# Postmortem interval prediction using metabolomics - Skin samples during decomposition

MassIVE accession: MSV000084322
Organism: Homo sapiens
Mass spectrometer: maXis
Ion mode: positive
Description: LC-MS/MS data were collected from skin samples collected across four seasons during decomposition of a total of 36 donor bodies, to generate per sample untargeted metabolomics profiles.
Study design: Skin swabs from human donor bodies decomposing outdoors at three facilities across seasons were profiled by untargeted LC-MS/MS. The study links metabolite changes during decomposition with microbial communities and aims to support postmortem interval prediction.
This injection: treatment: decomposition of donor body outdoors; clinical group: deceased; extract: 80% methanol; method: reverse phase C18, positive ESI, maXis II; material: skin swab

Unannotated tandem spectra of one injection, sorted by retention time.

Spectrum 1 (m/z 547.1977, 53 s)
337.1016 100
338.1099 24
233.0772 19
339.1125 5

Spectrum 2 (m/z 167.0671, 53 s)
167.0707 100
97.9915 12
151.1050 12
143.9905 10
140.0365 8

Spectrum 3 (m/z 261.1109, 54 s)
170.0037 100
188.0315 87
203.0370 76
215.0780 72
237.0664 56
213.0685 47
257.0128 41

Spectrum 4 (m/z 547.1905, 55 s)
337.1035 100
233.0801 31
338.1039 20
339.1118 10
234.0843 7
233.0486 4
423.1256 3
163.0483 3
339.0838 3

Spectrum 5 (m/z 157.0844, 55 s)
157.0826 100
121.0614 6
141.0890 4
95.0663 4

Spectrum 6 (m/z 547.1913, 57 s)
337.1029 100
338.1038 19
233.0830 13
337.0354 5
234.0810 5
338.0636 4
233.0471 3

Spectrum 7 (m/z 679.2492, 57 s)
365.1371 100
337.1066 58
366.1335 15
338.1094 9
366.0751 3

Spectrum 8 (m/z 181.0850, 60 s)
181.0827 100
159.9742 30
141.9525 23
163.0737 22
113.9712 21
177.9767 21
99.0445 17
121.0629 11
148.9809 7
168.0646 6

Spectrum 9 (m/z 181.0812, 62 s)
113.0973 100
162.0310 91
177.9623 87
159.9614 85
89.9357 40

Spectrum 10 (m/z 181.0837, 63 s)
181.0856 100
163.0624 15
163.0126 10

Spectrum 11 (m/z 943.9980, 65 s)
943.9948 100
236.9346 16
420.9780 15
443.4213 12
902.0281 11
656.9662 10
629.3000 9
319.8458 8
305.1148 8
330.0191 7
297.9589 7
371.9655 7
494.0963 6
543.9726 6
594.9761 5
497.0103 4
775.2872 4
439.0218 4
675.0448 4
489.8503 4

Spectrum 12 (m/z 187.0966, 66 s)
169.0869 100
127.0796 71
151.0799 59
126.0698 52
97.0655 51
123.0823 33
138.9973 33

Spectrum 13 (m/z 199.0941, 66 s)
199.0912 100
100.0838 15
163.1319 10
127.0751 9
181.0872 6
147.9795 5

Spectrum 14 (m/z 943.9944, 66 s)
943.9966 100
183.1051 9
590.9755 9
496.0492 8
384.9509 6
409.9961 6
495.0096 6
888.4808 5
938.3473 5
677.9333 5
436.7651 3
657.9265 3

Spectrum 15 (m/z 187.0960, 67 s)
187.0934 100
169.0685 11
141.0893 10
123.0794 7
151.0773 6
168.0619 6
109.0542 6
181.9557 6
108.9638 6
182.0445 6
127.1080 4
127.0708 4

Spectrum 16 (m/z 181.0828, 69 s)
181.0860 100
145.0030 24
159.9768 15
163.0962 13
165.0859 13
131.9734 10
106.0407 10
163.0353 10
170.0406 4

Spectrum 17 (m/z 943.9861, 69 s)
943.9844 100
941.0750 12
751.9401 12
445.1781 11
673.2168 10
708.1667 10
842.6512 10
630.0723 10
697.0812 10
772.0225 10
613.0842 8
502.1396 8
741.1649 5
699.1353 5
460.0078 4
509.8903 4
630.9314 4
790.0322 4
103.0809 3

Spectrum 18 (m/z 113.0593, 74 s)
113.0608 100
95.9160 9

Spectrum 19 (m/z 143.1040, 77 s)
143.1057 100
97.0946 24
107.0855 24
125.0891 22
81.0743 16
125.9430 12
125.1601 4

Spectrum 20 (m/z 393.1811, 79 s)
233.0767 100
234.0783 16
183.0955 12
234.0514 10
233.0113 9
326.1757 7
325.1416 7
149.0181 6
235.1313 6
345.1890 5
235.0870 5
113.1373 4
150.0249 4
327.1660 4
232.1012 4
347.1600 4
258.0793 4
231.0896 4
213.0558 4
377.2738 3
183.0674 3

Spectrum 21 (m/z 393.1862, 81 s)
233.0804 100
234.0823 18
183.0971 12
359.1754 8
149.0245 7
233.0167 7
337.1039 6
217.0539 4
203.0410 4
356.0957 3
184.0879 3
303.1888 3

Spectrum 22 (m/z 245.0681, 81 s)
245.0720 100
217.0628 72
203.0333 48
96.9969 32
183.1610 27
221.0701 27
200.0738 15

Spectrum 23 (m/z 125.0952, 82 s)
125.0978 100
107.0868 35
84.9614 11

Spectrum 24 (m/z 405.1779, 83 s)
245.0716 100
263.0756 84
217.0784 43
163.0748 33
405.1792 29
359.1813 26
199.0619 23
341.1574 22
337.0532 20
167.0741 17
262.9890 17
246.0740 16
250.0968 15
342.1554 15
218.0593 14
339.2299 14
233.0545 14
194.0556 12
299.0325 12
184.1004 12
235.0744 11
243.0526 11
337.0816 11
181.0558 11
341.0977 11
149.0532 10
197.0229 10
248.0985 10
245.0288 9
383.0635 9
262.0622 8
201.0097 7
236.0854 7
359.2767 5
217.0342 3

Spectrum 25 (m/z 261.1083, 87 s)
217.0616 100
171.0922 96
107.0789 94
148.0492 80
245.2283 74
203.0286 69
173.0489 61
259.2035 54
144.9996 47
224.1719 47
255.1367 47
244.1251 29

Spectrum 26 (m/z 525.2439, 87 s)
365.1291 100
366.1385 36
337.1067 16
338.0760 12
337.0690 10
240.0944 7
229.0780 6
339.1190 5
368.1790 5
229.9216 5
339.0879 5
365.8338 5
379.2380 5
422.1458 5
479.1522 5
373.6828 4
227.1118 4
503.0657 4
371.0749 4
142.8999 4
339.0552 4
366.0862 4
407.0570 3
360.0757 3
297.1133 3

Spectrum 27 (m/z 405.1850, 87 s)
245.0658 100
263.0846 78
229.1107 27
217.0618 25
180.0654 25
262.9683 24
263.0279 23
235.0673 22
403.1322 20
199.0661 19
337.0939 17
183.0868 16
271.1232 15
246.0641 14
233.0783 10
337.1192 10
233.8792 8
247.7212 7
266.9794 5

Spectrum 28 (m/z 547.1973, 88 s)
337.1040 100
338.1121 20
233.0761 11
234.0882 6
339.2572 4
337.0146 4
338.0573 3
339.1067 3

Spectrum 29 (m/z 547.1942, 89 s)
337.1053 100
338.1042 17
233.0822 11
339.1214 5
337.0117 4

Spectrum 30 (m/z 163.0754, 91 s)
163.0740 100
105.0343 12

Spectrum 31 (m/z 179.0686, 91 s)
179.0686 100
126.0969 18

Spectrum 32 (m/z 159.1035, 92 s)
141.0880 100
159.1066 26
97.0702 16
142.0818 10
125.0361 4

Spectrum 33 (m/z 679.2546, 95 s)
365.1369 100
337.1038 42
366.1339 17
338.1029 14

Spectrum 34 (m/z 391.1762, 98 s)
233.0742 100
149.0234 14
233.0192 11
234.0762 10
234.0630 9
110.1062 8
327.1703 7
235.0770 7
195.0667 6
199.0462 6
215.0484 5
224.0858 5
253.0509 4
269.0447 4
377.3418 4
181.0713 3

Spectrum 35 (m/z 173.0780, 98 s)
173.0800 100
155.1132 45
155.0740 34
97.0640 33
111.0764 27
155.0534 26
127.0673 24
111.0482 23
137.0590 21

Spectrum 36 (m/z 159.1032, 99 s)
141.0938 100
159.1022 21
141.0604 12
113.0996 9
97.0660 8
113.0439 7
141.0215 6
97.0443 5
142.0742 5
123.0827 4
110.9806 4
142.0980 4
107.9573 3

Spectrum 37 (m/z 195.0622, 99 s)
195.0648 100
148.0731 5

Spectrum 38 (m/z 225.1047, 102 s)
99.0822 100
163.1007 98
209.2146 95
165.0619 85
209.0997 75

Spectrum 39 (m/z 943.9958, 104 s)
943.9835 100
612.9744 18
627.2637 17
940.9920 17
473.9608 16
291.0945 15
499.1325 13
733.4269 13
300.8379 13
417.0530 12
584.9600 10
523.0127 9
564.2073 7
737.1817 6
684.8978 5
758.0426 5

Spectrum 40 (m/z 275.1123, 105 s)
275.1144 100
182.0755 10
233.0863 9
220.1022 8
259.1130 8
241.1445 7
273.2309 7
229.0331 6
245.0595 3
